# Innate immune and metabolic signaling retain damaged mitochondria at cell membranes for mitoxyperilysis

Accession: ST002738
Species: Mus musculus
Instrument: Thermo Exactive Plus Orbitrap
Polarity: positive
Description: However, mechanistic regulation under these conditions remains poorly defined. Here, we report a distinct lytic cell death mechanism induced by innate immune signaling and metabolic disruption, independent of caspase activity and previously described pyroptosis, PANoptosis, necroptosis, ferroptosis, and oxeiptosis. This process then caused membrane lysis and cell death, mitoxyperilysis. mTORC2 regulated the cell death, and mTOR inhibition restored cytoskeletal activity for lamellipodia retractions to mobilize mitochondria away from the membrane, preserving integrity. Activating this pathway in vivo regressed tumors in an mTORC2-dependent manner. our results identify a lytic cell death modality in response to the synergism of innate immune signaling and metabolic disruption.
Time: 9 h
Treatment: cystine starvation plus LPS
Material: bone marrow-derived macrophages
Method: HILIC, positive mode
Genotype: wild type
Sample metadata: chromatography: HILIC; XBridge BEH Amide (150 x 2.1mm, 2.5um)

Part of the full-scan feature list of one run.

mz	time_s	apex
199.1313	247	2.7e5
100.0755	247	2.6e5
252.1798	249	2.8e6
205.1430	249	1.3e6
438.3776	249	1.2e6
413.1945	249	1.0e6
175.1326	249	9.3e5
169.1220	249	5.6e5
197.1533	249	5.4e5
179.1427	249	4.7e5
271.1895	249	3.7e5
189.1127	249	3.4e5
229.1425	249	3.4e5
215.1637	249	2.9e5
238.1642	251	3.0e6
117.0908	251	2.0e6
243.1195	251	1.8e6
301.1610	251	1.8e6
272.1847	251	1.7e6
781.9780	251	1.2e6
521.6561	251	1.1e6
640.3903	251	9.7e5
153.1272	251	9.3e5
203.1273	251	9.0e5
424.3620	251	8.2e5
462.2880	251	7.6e5
391.7442	251	6.9e5
427.2627	251	6.4e5
498.8027	251	6.1e5
225.1479	251	6.0e5
391.4932	251	5.9e5
462.5387	251	5.3e5
247.1317	251	5.3e5
193.1425	251	3.9e5
340.2318	251	2.9e5
416.2266	251	2.6e5
195.1013	251	2.2e5
397.3044	251	2.1e5
127.0751	253	1.4e6
265.2001	253	1.1e6
219.1374	253	9.6e5
616.0473	253	8.4e5
183.1377	253	6.8e5
287.1454	253	5.4e5
425.2997	253	4.9e5
209.1168	253	4.4e5
203.1426	253	3.6e5
159.9698	253	3.3e5
318.1899	253	2.6e5
533.3337	253	2.1e5
282.1901	256	2.1e6
114.0548	256	1.4e6
170.1172	256	1.2e6
324.2368	256	7.7e5
185.1169	256	7.5e5
482.4041	256	6.7e5
156.1381	256	5.1e5
425.7735	256	3.5e5
116.0704	256	3.1e5
191.1791	256	2.7e5
295.1894	258	1.1e6
246.1692	258	7.4e5
207.1375	258	6.9e5
255.1583	258	6.0e5
251.1634	258	5.5e5
141.1272	258	5.1e5
229.1429	258	4.9e5
710.4391	258	4.8e5
193.1220	258	4.8e5
313.1999	258	3.6e5
205.1219	258	3.0e5
266.1954	260	1.6e6
224.1486	260	1.3e6
274.1640	260	1.3e6
187.0961	260	1.2e6
269.1739	260	7.7e5
103.0752	260	6.4e5
153.0908	260	5.9e5
171.1012	260	5.5e5
209.1532	260	5.1e5
229.1040	260	4.7e5
294.2265	260	2.7e5
169.0857	260	2.7e5
260.1848	260	2.3e5
73.0283	260	2.3e5
282.2265	260	2.1e5
180.1591	263	2.8e6
112.1119	263	1.6e6
101.0959	263	1.6e6
142.1225	263	1.3e6
149.0595	263	9.6e5
223.1687	263	7.0e5
83.0495	263	5.1e5
231.1737	263	2.9e5
161.0958	263	2.8e5
267.1584	263	2.7e5
353.2310	263	2.5e5
296.2937	263	2.1e5
127.1115	265	2.1e6
102.0548	265	1.5e6
83.0853	265	1.3e6
320.2056	265	1.1e6
125.0957	265	9.7e5
251.1481	265	8.5e5
145.1221	265	8.2e5
233.1166	265	6.2e5
526.4304	265	5.7e5
73.0647	265	5.6e5
239.1271	265	4.6e5
268.1746	265	4.1e5
357.2048	265	3.0e5
199.1325	267	2.3e6
121.1011	267	1.6e6
119.0853	267	1.5e6
99.0439	267	1.2e6
179.1063	267	8.4e5
239.1635	267	7.1e5
221.1530	267	5.5e5
111.0200	267	4.5e5
161.1322	267	3.6e5
133.1010	267	3.4e5
189.1270	267	3.1e5
260.1484	267	2.1e5
460.2529	269	3.1e6
215.1273	269	2.8e6
97.0647	269	2.6e6
181.1220	269	1.6e6
173.1170	269	1.4e6
139.1115	269	1.3e6
164.1067	269	1.2e6
137.0959	269	1.2e6
133.0857	269	9.8e5
207.1586	269	9.8e5
111.0803	269	8.6e5
255.1194	269	4.4e5
75.0440	269	4.1e5
227.1271	269	4.0e5
139.0751	269	3.9e5
163.1477	269	3.5e5
348.2368	269	2.1e5
167.1063	272	8.6e5
285.1687	272	7.5e5
298.2002	272	6.5e5
401.1945	272	6.1e5
157.0856	272	5.3e5
570.4559	272	4.2e5
149.1170	272	3.4e5
125.0595	272	3.3e5
169.0857	272	3.1e5
279.1943	272	2.9e5
257.1351	274	1.3e6
183.1013	274	1.3e6
199.0008	274	1.2e6
157.9744	274	9.2e5
180.1016	274	7.4e5
215.1749	274	6.6e5
200.9963	274	4.8e5
181.1584	274	3.8e5
139.9877	274	3.6e5
165.0908	274	3.5e5
241.1786	274	2.7e5
202.1434	274	2.5e5
255.1946	274	2.4e5
364.2317	274	2.3e5
277.1790	274	2.1e5
217.1429	276	2.3e6
133.0645	276	2.2e6
156.0805	276	1.5e6
252.1798	276	1.3e6
141.0908	276	1.1e6
155.1064	276	7.9e5
113.0959	276	6.6e5
308.2057	276	4.8e5
131.0701	276	4.4e5
567.3620	276	3.7e5
185.1533	276	3.4e5
159.1166	276	3.1e5
253.1427	276	2.6e5
140.1068	279	2.4e6
301.2110	279	1.3e6
122.0963	279	1.1e6
81.0698	279	7.9e5
169.1332	279	7.4e5
82.0649	279	5.9e5
85.0646	279	4.8e5
144.1381	279	4.4e5
504.8253	279	4.4e5
118.0650	279	3.1e5
474.2679	281	1.9e6
578.0376	281	1.5e6
433.7800	281	1.3e6
434.0309	281	1.2e6
124.1117	281	7.3e5
347.4259	281	6.3e5
866.5509	281	6.1e5
156.1381	281	5.7e5
347.2253	281	5.5e5
672.4299	281	4.7e5
404.2623	281	3.8e5
119.0370	281	2.4e5
